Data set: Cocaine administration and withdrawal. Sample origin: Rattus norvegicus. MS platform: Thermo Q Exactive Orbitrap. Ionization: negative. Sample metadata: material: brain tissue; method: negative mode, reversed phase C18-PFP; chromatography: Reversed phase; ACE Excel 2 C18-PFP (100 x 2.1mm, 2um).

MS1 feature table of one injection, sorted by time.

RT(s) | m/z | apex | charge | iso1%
164 | 952.0 | 7.0e3 | - | -
164 | 371.2 | 6.9e3 | - | -
164 | 800.9 | 4.3e4 | - | -
164 | 837.2 | 2.5e4 | 1 | 39
164 | 823.1 | 2.3e4 | - | -
164 | 436.1 | 2.1e4 | 1 | 21
164 | 839.2 | 8.3e3 | - | -
164 | 355.2 | 7.5e3 | - | -
164 | 814.1 | 6.1e3 | - | -
165 | 304.1 | 8.9e3 | 1 | 24
165 | 851.1 | 7.6e3 | 1 | 53
165 | 781.2 | 1.6e4 | - | -
165 | 780.4 | 1.2e4 | - | -
165 | 587.9 | 1.1e4 | - | -
165 | 655.6 | 1.0e4 | 1 | 27
165 | 712.1 | 9.2e3 | 1 | 29
165 | 286.2 | 8.1e3 | - | -
166 | 255.3 | 4.0e4 | - | -
166 | 378.1 | 2.0e4 | - | -
166 | 242.2 | 1.7e4 | 1 | 19
166 | 283.3 | 1.7e4 | - | -
166 | 520.2 | 1.2e4 | - | -
166 | 474.3 | 1.2e4 | - | -
166 | 467.3 | 1.0e4 | - | -
166 | 281.3 | 8.5e3 | - | -
166 | 230.2 | 1.5e4 | 1 | 20
166 | 631.3 | 1.3e4 | 1 | 40
166 | 380.2 | 1.2e4 | 1 | 24
166 | 498.0 | 1.1e4 | 1 | 37
166 | 822.5 | 6.8e3 | - | -
166 | 462.1 | 6.1e3 | - | -
167 | 823.2 | 3.1e4 | 1 | 51
167 | 845.2 | 1.6e4 | 1 | 62
167 | 207.1 | 6.5e3 | - | -
167 | 425.3 | 1.1e4 | - | -
167 | 657.0 | 8.0e3 | - | -
167 | 969.8 | 5.9e3 | - | -
168 | 969.1 | 6.0e3 | - | -
168 | 323.2 | 8.6e3 | 1 | 27
168 | 370.1 | 8.2e3 | - | -
168 | 908.1 | 5.9e3 | 1 | 39
169 | 377.2 | 9.5e3 | - | -
169 | 878.1 | 6.0e3 | - | -
169 | 410.3 | 2.7e4 | 1 | 26
169 | 736.2 | 8.8e3 | 1 | 49
169 | 990.6 | 8.5e3 | - | -
170 | 413.3 | 9.1e3 | - | -
170 | 806.7 | 7.0e3 | - | -
170 | 265.1 | 6.7e3 | - | -
170 | 862.2 | 6.0e3 | - | -
170 | 750.0 | 3.2e4 | 1 | 35
170 | 379.2 | 1.6e4 | - | -
170 | 492.5 | 1.4e4 | - | -
170 | 760.9 | 1.4e4 | 1 | 52
171 | 263.1 | 1.1e4 | - | -
171 | 229.1 | 7.3e3 | - | -
171 | 359.1 | 6.7e3 | - | -
171 | 574.2 | 2.0e4 | 1 | 31
171 | 807.7 | 1.1e4 | 1 | 41
172 | 522.1 | 9.3e3 | - | -
172 | 515.3 | 8.4e3 | - | -
172 | 543.3 | 8.5e3 | - | -
172 | 206.0 | 3.7e4 | 1 | 15
172 | 162.0 | 6.9e3 | - | -
172 | 340.2 | 6.9e3 | - | -
172 | 354.2 | 6.1e3 | - | -
173 | 699.1 | 1.5e4 | 1 | 22
173 | 465.2 | 1.0e4 | - | -
173 | 350.1 | 6.0e3 | - | -
173 | 336.1 | 3.1e4 | 1 | 21
173 | 388.1 | 5.8e3 | - | -
173 | 238.1 | 5.6e3 | - | -
174 | 859.7 | 1.3e4 | - | -
174 | 734.7 | 9.3e3 | - | -
174 | 957.7 | 8.8e3 | - | -
174 | 870.2 | 8.3e3 | - | -
174 | 441.2 | 8.0e3 | - | -
174 | 296.1 | 7.7e3 | - | -
174 | 880.4 | 7.7e3 | 1 | 67
174 | 240.2 | 7.2e3 | - | -
174 | 439.1 | 7.0e3 | - | -
174 | 279.1 | 6.1e3 | - | -
174 | 328.3 | 2.9e4 | 1 | 23
174 | 859.0 | 1.4e4 | - | -
174 | 495.0 | 1.1e4 | - | -
174 | 636.2 | 1.1e4 | - | -
174 | 596.1 | 9.5e3 | - | -
174 | 747.6 | 9.2e3 | - | -
174 | 828.2 | 7.5e3 | - | -
174 | 847.7 | 7.5e3 | - | -
174 | 877.8 | 7.0e3 | - | -
174 | 861.1 | 6.8e3 | - | -
174 | 484.3 | 6.8e3 | - | -
174 | 541.5 | 6.2e3 | - | -
174 | 949.4 | 5.8e3 | - | -
174 | 428.3 | 5.8e3 | - | -
175 | 181.0 | 5.0e4 | 1 | 17
175 | 471.2 | 4.7e4 | 1 | 33
175 | 894.2 | 4.4e4 | - | -
175 | 622.1 | 3.5e4 | 1 | 57
175 | 843.1 | 3.1e4 | 1 | 44
175 | 839.0 | 3.1e4 | 1 | 46
175 | 640.0 | 2.0e4 | - | -
175 | 420.1 | 1.7e4 | - | -
175 | 330.1 | 1.3e4 | - | -
175 | 750.6 | 1.3e4 | 1 | 44
175 | 825.0 | 1.3e4 | 1 | 47
175 | 905.0 | 1.1e4 | 1 | 64
175 | 925.9 | 1.0e4 | - | -
175 | 554.2 | 8.9e3 | - | -
175 | 318.2 | 8.9e3 | - | -
175 | 813.0 | 8.1e3 | - | -
175 | 625.2 | 7.7e3 | - | -
175 | 953.5 | 7.4e3 | - | -
175 | 638.0 | 7.3e3 | - | -
175 | 970.1 | 7.1e3 | - | -
175 | 283.3 | 7.0e3 | - | -
175 | 692.9 | 6.8e3 | 1 | 67
175 | 916.3 | 6.5e3 | - | -
175 | 425.2 | 6.2e3 | - | -
175 | 576.3 | 5.9e3 | - | -
175 | 938.7 | 5.8e3 | - | -
175 | 395.2 | 5.8e3 | - | -
175 | 482.2 | 5.6e3 | - | -
175 | 841.1 | 4.4e4 | 1 | 48
175 | 619.2 | 4.1e4 | - | -
175 | 748.7 | 3.3e4 | 1 | 41
175 | 302.2 | 3.1e4 | 1 | 26
175 | 642.1 | 1.8e4 | - | -
175 | 849.2 | 1.6e4 | - | -
175 | 786.6 | 1.3e4 | - | -
175 | 435.1 | 1.3e4 | - | -
175 | 634.2 | 1.2e4 | 1 | 29
175 | 479.2 | 1.2e4 | - | -
175 | 851.0 | 1.1e4 | - | -
175 | 555.1 | 1.1e4 | - | -
175 | 637.1 | 9.3e3 | - | -
175 | 219.4 | 8.9e3 | - | -
175 | 424.2 | 8.2e3 | - | -
175 | 557.5 | 8.0e3 | - | -
175 | 643.9 | 7.9e3 | - | -
175 | 890.2 | 7.0e3 | 1 | 56
175 | 429.3 | 7.0e3 | - | -
175 | 457.3 | 6.7e3 | - | -
175 | 282.1 | 6.6e3 | - | -
175 | 729.7 | 6.5e3 | - | -
175 | 540.2 | 6.3e3 | - | -
175 | 588.0 | 6.3e3 | - | -
175 | 662.2 | 6.2e3 | - | -
175 | 927.3 | 6.1e3 | - | -
175 | 253.2 | 6.0e3 | - | -
175 | 519.1 | 5.8e3 | - | -
175 | 816.3 | 5.7e3 | - | -
175 | 902.2 | 1.2e4 | 1 | 36
175 | 447.1 | 1.2e4 | 1 | 23
175 | 639.2 | 1.2e4 | - | -
175 | 437.0 | 1.0e4 | - | -
175 | 535.9 | 8.5e3 | - | -
175 | 660.2 | 8.3e3 | - | -
175 | 867.9 | 8.2e3 | - | -
175 | 965.0 | 7.6e3 | - | -
175 | 860.8 | 7.0e3 | - | -
175 | 438.1 | 6.9e3 | - | -
175 | 383.2 | 6.7e3 | - | -
175 | 914.1 | 6.5e3 | - | -
175 | 941.8 | 6.4e3 | 1 | 66
175 | 933.8 | 6.3e3 | - | -
175 | 442.2 | 6.1e3 | - | -
175 | 594.2 | 6.1e3 | - | -
175 | 573.3 | 5.9e3 | - | -
175 | 578.1 | 5.8e3 | 1 | 55
176 | 474.3 | 4.4e4 | 1 | 35
176 | 945.5 | 4.0e4 | 1 | 52
176 | 583.2 | 2.6e4 | 1 | 23
176 | 443.3 | 2.5e4 | - | -
176 | 581.1 | 2.2e4 | 1 | 32
176 | 560.3 | 2.1e4 | - | -
176 | 922.5 | 1.6e4 | - | -
176 | 958.8 | 1.5e4 | 1 | 46
176 | 466.3 | 1.2e4 | 1 | 42
176 | 585.2 | 1.2e4 | 1 | 50
176 | 343.2 | 1.0e4 | - | -
176 | 586.0 | 9.8e3 | - | -
176 | 981.2 | 9.4e3 | - | -
176 | 966.0 | 9.2e3 | - | -
176 | 944.1 | 8.3e3 | - | -
176 | 615.9 | 8.3e3 | - | -
176 | 370.5 | 8.2e3 | - | -
176 | 804.1 | 7.5e3 | - | -
176 | 615.0 | 7.3e3 | - | -
176 | 779.6 | 7.1e3 | - | -
176 | 865.9 | 7.0e3 | - | -
176 | 920.9 | 7.0e3 | - | -
176 | 996.5 | 6.5e3 | 1 | 73
176 | 561.9 | 6.5e3 | - | -
176 | 984.4 | 6.3e3 | 1 | 54
176 | 863.0 | 6.3e3 | - | -
176 | 801.9 | 6.0e3 | - | -
176 | 468.3 | 5.8e3 | - | -
176 | 790.0 | 5.7e3 | - | -
